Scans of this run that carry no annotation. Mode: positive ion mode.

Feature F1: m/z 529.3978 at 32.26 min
mz:
211.0511 267.1139 361.1552 417.2177 473.2801
relative abundance:
6 12 12 100 72

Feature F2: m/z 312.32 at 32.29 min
mz:
112.1053 116.1311 124.1480 137.1502 139.1814 150.1640 154.1308 168.1613 171.1920 186.2323 192.2442 195.2445 196.2135 199.2007 201.1774 214.1281 225.2722 228.2832 236.1945 238.2037 239.1552 240.3004 242.2907 251.1209 254.2983 255.2961 256.2845 257.1786 270.1457 277.3485 278.2484 282.1492 294.2973 295.2912
relative abundance:
3 2 4 3 4 4 4 5 6 5 3 3 4 6 3 8 3 3 2 4 9 15 8 4 5 4 29 20 8 12 3 2 100 45

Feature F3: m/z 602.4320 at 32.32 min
mz:
255.2056 265.2091 266.2308 271.3260 307.1253 319.2879 321.3239 329.1531 339.2639 341.0716 392.3060 397.2538 476.3473 489.4437 490.4640 513.4560 514.8040 515.4589 516.5338 528.6806 529.4712 539.3822 541.3791 543.4686 544.4427 545.3618 546.2585 556.7957 557.4876 566.4988 567.4761 570.3895 583.5048 584.5071 585.4270 593.7033
relative abundance:
6 12 6 9 6 8 5 7 7 7 9 7 6 13 16 6 24 86 5 7 6 14 6 11 20 10 7 11 18 11 27 10 42 87 100 22

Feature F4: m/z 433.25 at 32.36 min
mz:
191.1726 289.2153 299.3432 321.0729 375.3174 377.2060 397.3792 415.4015 416.3612
relative abundance:
2 3 4 3 6 100 3 28 3

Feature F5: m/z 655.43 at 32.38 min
mz:
270.2840 271.3296 281.2893 328.3595 329.1812 337.3437 353.3159 385.3690 451.4388 463.4460 507.5330 509.4883 520.5516 563.9184 567.4400 579.4611 581.4722 595.5786 597.4722 599.3063 619.7272 623.3539 636.8721 637.8401 638.5317 647.1349
relative abundance:
6 5 3 11 3 5 2 2 3 3 2 2 3 3 4 3 4 3 12 26 5 3 12 41 100 4

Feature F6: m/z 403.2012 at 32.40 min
mz:
197.0359 291.0773 347.1396 403.2024
relative abundance:
8 38 100 83

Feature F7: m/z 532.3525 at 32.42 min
mz:
123.0791 166.0835 213.0303 239.9415 254.0145 269.1670 269.1840 292.2010 293.2046 301.0504 307.1074 308.1118 363.1666 364.1686 378.1952 386.9513 419.1960 420.2000 428.8564 458.2874 476.2613 513.4227
relative abundance:
3 2 6 3 2 2 2 5 5 2 3 4 15 20 3 3 35 100 2 6 40 4

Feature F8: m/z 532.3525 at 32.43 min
mz:
419.3178 420.2578 475.1609 476.2920 487.4075 514.3785 515.3611
relative abundance:
2 8 16 100 3 30 11

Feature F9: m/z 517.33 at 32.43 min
mz:
227.2000 331.1457 347.1400 348.1437 349.1463 387.2073 403.2021 404.2059 405.2089 443.2696 460.2682 461.2722 517.3371
relative abundance:
3 2 4 12 12 15 8 55 100 12 14 56 12

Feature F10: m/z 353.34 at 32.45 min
mz:
95.0850 97.1007 99.0802 107.0851 109.1008 111.1164 115.0750 121.1009 123.1165 125.0956 125.1320 127.1113 135.1165 137.1322 139.1116 139.1480 141.1268 149.1320 151.1477 163.1479 165.1632 167.1425 177.1632 179.1796 191.1793 193.1951 205.1943 207.2116 233.2264 277.2884 295.2980 297.1830 317.3196 335.3303 336.3240 353.3388
relative abundance:
12 17 2 6 34 19 4 7 22 12 8 5 6 12 3 2 2 23 16 6 5 4 5 2 13 3 2 2 2 5 3 3 9 12 3 100

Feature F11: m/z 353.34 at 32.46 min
mz:
83.0820 107.1426 109.1273 111.0914 121.1577 123.0894 125.1014 127.0844 135.1787 139.1139 149.1214 151.1548 163.1410 165.1881 167.1697 177.1882 191.2432 193.2363 205.1995 207.1261 219.1562 221.2593 233.2083 241.1811 251.2106 255.3217 269.2421 277.3228 279.2515 283.3349 293.2651 295.3277 297.2989 317.3378 335.2989 336.3870
relative abundance:
6 3 14 11 2 16 13 4 3 5 22 10 5 8 8 7 29 5 6 6 4 4 9 2 2 3 2 8 3 3 3 6 7 55 100 28

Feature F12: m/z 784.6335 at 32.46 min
mz:
184.0733 270.3152 291.0777 347.1400 403.2029 459.2653 515.3270
relative abundance:
3 100 2 19 72 22 3

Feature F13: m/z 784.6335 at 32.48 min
mz:
270.3074 459.2712 515.3150
relative abundance:
32 11 100

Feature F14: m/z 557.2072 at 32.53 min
mz:
183.1568 339.9619 445.2321 501.2707 538.3469 539.5612 540.2202
relative abundance:
13 13 4 65 4 26 100

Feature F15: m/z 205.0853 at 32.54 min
mz:
149.0361 161.1842 163.1709
relative abundance:
100 2 8

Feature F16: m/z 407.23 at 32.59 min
mz:
95.1102 97.1176 109.1258 123.0957 137.0288 149.1267 151.1591 163.1918 165.1247 179.2172 182.9630 193.1612 233.2132 247.2715 249.1599 265.3218 267.2350 277.1570 279.2639 295.0497 305.2859 309.3852 319.3220 333.3697 347.3937 349.3474 351.2746 363.4259 371.4105 388.4274 389.3748
relative abundance:
3 2 8 13 6 2 6 2 9 2 45 4 3 3 2 2 2 5 2 100 2 3 2 3 3 11 11 3 9 7 75

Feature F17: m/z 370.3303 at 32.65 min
mz:
95.1274 244.2297 310.3599 324.3867 328.3931 334.3589 335.3013 340.3942 352.3974
relative abundance:
3 3 11 5 8 21 3 8 100

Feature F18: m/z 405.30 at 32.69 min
mz:
111.1444 123.0978 127.1608 137.1606 141.1597 149.0661 153.1897 163.1562 165.2011 167.2026 177.1574 179.2307 191.2432 195.2026 219.2675 233.2077 237.1010 247.0876 249.2271 251.2438 261.2439 265.1914 275.3007 279.3235 289.1785 293.1870 303.3424 307.2924 321.3502 335.3517 345.3839 347.3168 349.2790 359.4132 387.3760 388.3069
relative abundance:
5 8 20 6 21 20 4 4 4 3 6 4 4 5 4 8 7 40 3 4 19 16 19 14 18 10 5 14 13 10 4 16 24 8 100 4

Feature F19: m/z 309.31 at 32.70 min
mz:
69.0142 97.0956 109.1204 111.1003 113.1503 123.1072 125.1244 127.1265 135.1700 141.1090 151.1339 155.1951 165.2004 169.1931 179.2253 181.2106 183.1525 189.2055 197.2167 221.2590 225.2175 231.2818 233.2950 239.2121 251.3140 263.3236 267.3328 273.3114 277.2746 281.1541 291.2682 292.1814
relative abundance:
6 17 30 18 3 25 9 3 2 4 16 3 21 3 13 4 7 2 4 4 8 2 6 4 7 3 3 12 9 2 100 5

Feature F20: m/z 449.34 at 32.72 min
mz:
109.1099 123.1017 137.1822 141.1111 151.1993 165.1273 179.2141 305.3219 309.3440 323.3983 333.2630 361.3547 376.3377 389.3549 391.4243 393.1536 403.4081 405.4997 413.4801 421.5049 431.4348 432.4589
relative abundance:
5 8 4 2 5 4 3 2 3 2 3 2 4 7 18 6 5 2 8 2 100 2

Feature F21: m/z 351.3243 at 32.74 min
mz:
95.0850 97.1007 109.1008 111.1164 113.0593 121.1009 123.0802 123.1165 137.0960 137.1322 141.0907 149.1320 151.1116 151.1478 155.1064 163.1478 165.1270 165.1635 179.1430 179.1791 183.1376 189.1634 193.1581 193.1948 197.1532 207.1737 211.1689 221.1897 221.2262 225.1853 231.2100 249.2211 263.2361 315.3047 333.3143 351.3228
relative abundance:
75 41 95 40 37 19 14 93 26 100 32 14 17 56 17 14 32 31 30 36 79 15 19 13 20 27 13 22 13 16 17 27 15 21 66 98

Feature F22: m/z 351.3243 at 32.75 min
mz:
85.1169 95.0919 109.0947 111.1040 123.1052 137.0905 141.1819 155.0840 169.0820 181.0946 183.2288 193.1795 197.1619 205.1719 207.1499 211.2420 221.1891 225.1913 231.2252 235.2591 239.1697 249.2468 253.2025 263.2718 267.1859 277.2642 281.2379 295.2509 305.3229 315.2968 333.3426
relative abundance:
3 4 6 3 7 7 2 2 3 3 7 5 7 3 13 7 6 10 2 5 12 8 10 5 15 2 9 6 11 13 100

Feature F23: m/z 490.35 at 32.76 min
mz:
151.1181 273.0341 329.1384 434.2646 455.2025 471.8242 472.6610 473.3393
relative abundance:
4 4 5 3 9 4 16 100

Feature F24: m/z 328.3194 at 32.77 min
mz:
270.3158 280.2992 298.3098 310.3098 311.2940 328.3203
relative abundance:
1 3 45 2 5 100

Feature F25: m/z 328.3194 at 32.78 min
mz:
298.3264 300.3728 310.3379 311.2998
relative abundance:
100 5 25 39

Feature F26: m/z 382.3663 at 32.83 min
mz:
116.0702 323.3300 354.3723 364.3492 382.3674
relative abundance:
2 13 100 3 55

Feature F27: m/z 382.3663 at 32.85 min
mz:
354.4232 364.3654 365.3413
relative abundance:
100 18 2

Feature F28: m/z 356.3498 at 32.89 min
mz:
95.0848 97.1008 104.0338 109.1006 111.1164 123.1152 243.2507 270.3147 282.2785 282.3152 284.2941 284.3308 286.0089 295.2993 296.2937 296.3301 299.1165 308.3272 310.3462 314.3408 326.3409 328.3560 338.3411 339.3245 356.3518
relative abundance:
2 2 1 1 1 1 1 3 3 5 3 4 1 4 1 5 1 1 2 5 7 3 37 9 100

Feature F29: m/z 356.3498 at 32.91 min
mz:
282.3003 296.3695 300.3647 326.3992 328.3611 338.3637 339.3165
relative abundance:
4 10 3 5 8 100 40

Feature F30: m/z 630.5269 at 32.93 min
mz:
270.3179 363.2689 475.4284 476.4132 477.4208 517.3947 518.4487 519.4213 612.5509 613.4472 615.5126
relative abundance:
3 3 5 11 2 3 100 18 3 4 2

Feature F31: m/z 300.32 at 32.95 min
mz:
198.1694 240.1620 244.2348 254.2465 263.9196 270.3038 282.2368 283.1904 290.8625
relative abundance:
3 14 6 5 10 7 100 29 6

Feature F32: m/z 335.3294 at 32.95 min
mz:
93.0696 95.0850 97.0642 97.1006 107.0851 109.1008 111.0799 111.1164 121.1007 123.0807 123.1164 125.0959 125.1322 125.8473 135.1166 137.1322 139.1116 149.1320 151.1477 153.1271 163.1476 165.1637 167.1425 177.1631 181.1574 191.1792 205.1954 209.1894 223.2066 233.2281 237.2229 251.2383 265.2517 279.1727 317.2828 317.3225
relative abundance:
9 62 29 40 37 100 17 36 43 11 100 47 14 6 31 41 31 45 26 10 22 13 29 19 11 26 7 14 9 9 7 6 8 6 9 10

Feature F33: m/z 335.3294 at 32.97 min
mz:
99.0856 109.1261 111.1017 113.0713 121.0893 123.0937 125.1295 135.1259 137.1111 139.1503 165.1847 167.1682 169.1950 181.1107 193.1473 195.1540 197.1579 205.1786 207.2172 209.2116 219.2080 223.2578 233.2539 235.1968 247.2196 249.3106 251.3076 261.3167 275.2308 277.2668 279.2686 291.2461 293.2234 299.2733 307.3047 317.3033
relative abundance:
2 15 11 6 4 21 9 4 13 3 9 21 2 4 5 5 2 8 3 6 3 5 14 3 5 3 12 3 2 12 10 5 5 5 4 100

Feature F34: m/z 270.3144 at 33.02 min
mz:
57.0161 69.9936 83.1183 113.1544 141.1473 143.1613 150.1735 166.1386 180.1800 185.0940 187.0320 211.1122 212.9911 214.2307 216.0601 222.2806 235.2421 240.2142 252.2516 253.3039
relative abundance:
92 6 12 44 10 5 3 4 6 6 9 9 4 23 3 4 13 4 100 35

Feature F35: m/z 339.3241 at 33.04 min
mz:
81.0987 83.1116 95.1184 123.1590 135.1485 137.1267 177.1634 179.1429 185.1705 199.1703 225.1775 241.2516 269.2766 283.2426 293.2599 303.3008 309.3433 321.3577 322.3715
relative abundance:
4 2 7 5 4 5 3 3 3 2 3 4 2 7 3 31 3 100 2

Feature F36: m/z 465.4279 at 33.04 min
mz:
95.0850 97.1007 99.0801 109.1008 111.0800 111.1165 121.1008 123.1165 125.1323 127.1117 135.0805 135.1165 137.0960 137.1322 139.1113 139.1478 149.0592 149.1322 151.1478 153.1270 163.1118 163.1479 165.1635 167.1429 177.1633 179.1430 179.1795 181.1584 191.1793 193.1582 193.1947 205.1949 233.2256 409.2865 429.4078 447.4189
relative abundance:
23 17 3 47 12 17 10 40 8 5 4 6 9 22 10 3 4 10 36 3 5 17 11 6 10 4 5 6 13 3 6 8 3 4 18 100

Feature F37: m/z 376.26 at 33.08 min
mz:
99.0983 109.1462 111.1075 123.1263 138.1410 141.1602 157.0466 163.2004 165.1882 207.1121 208.1422 209.1067 236.1210 246.2506 250.0002 263.2563 264.2410 272.3125 278.1925 287.3159 292.3154 293.1995 294.1989 300.3027 302.2748 303.0499 313.2296 319.2728 320.2894 321.2957 340.4151 341.2087 357.3229 358.3291 359.2746 376.2649
relative abundance:
1 2 1 2 1 1 2 1 2 11 15 2 1 1 2 6 11 1 1 1 2 8 1 1 4 1 1 2 10 1 1 3 2 18 10 100

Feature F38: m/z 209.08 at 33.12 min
mz:
109.1387 121.0556 139.1517 149.0528 151.1514 167.1753 181.2021 191.0549
relative abundance:
4 3 10 100 4 51 6 100

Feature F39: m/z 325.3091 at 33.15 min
mz:
93.0698 95.0850 97.0640 97.1007 99.0802 101.0589 107.0851 109.1008 111.0802 111.1164 115.0748 121.1009 123.1164 125.0960 125.1319 129.0909 135.0801 135.1166 137.1320 139.1115 149.1322 151.1481 153.1274 163.1480 167.1429 177.1637 191.1785 205.1954 233.2272 257.2460 267.2662 282.3145 283.3176 289.2886 307.2985 325.3053
relative abundance:
2 12 2 10 2 3 3 11 3 7 2 7 9 3 2 1 2 8 4 3 7 3 1 4 2 2 1 2 1 2 1 5 3 8 39 100

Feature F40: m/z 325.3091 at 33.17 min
mz:
69.0287 95.1029 109.1187 121.1304 123.1146 125.0956 135.0812 137.1467 139.1377 149.1955 151.1634 157.1046 163.1895 177.2188 181.1313 205.2561 219.2158 227.2665 237.2735 241.2669 257.2473 265.3271 267.2151 269.3390 279.3183 280.1854 283.3204 289.2920 290.2051 307.2968 308.3617
relative abundance:
16 5 5 4 8 4 6 8 4 7 4 3 6 4 3 4 2 5 2 4 19 5 7 5 4 5 5 30 2 100 4

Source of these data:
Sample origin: Homo sapiens
Instrument: LTQ Orbitrap Velos
Time: 48 h
Method: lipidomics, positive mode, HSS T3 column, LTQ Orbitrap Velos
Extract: MPLEx chloroform phase (lipids)
Treatment: icMERS-CoV infection
Material: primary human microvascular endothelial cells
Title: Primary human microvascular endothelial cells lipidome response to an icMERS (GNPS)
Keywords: omics, lipidomics, MERS-CoV
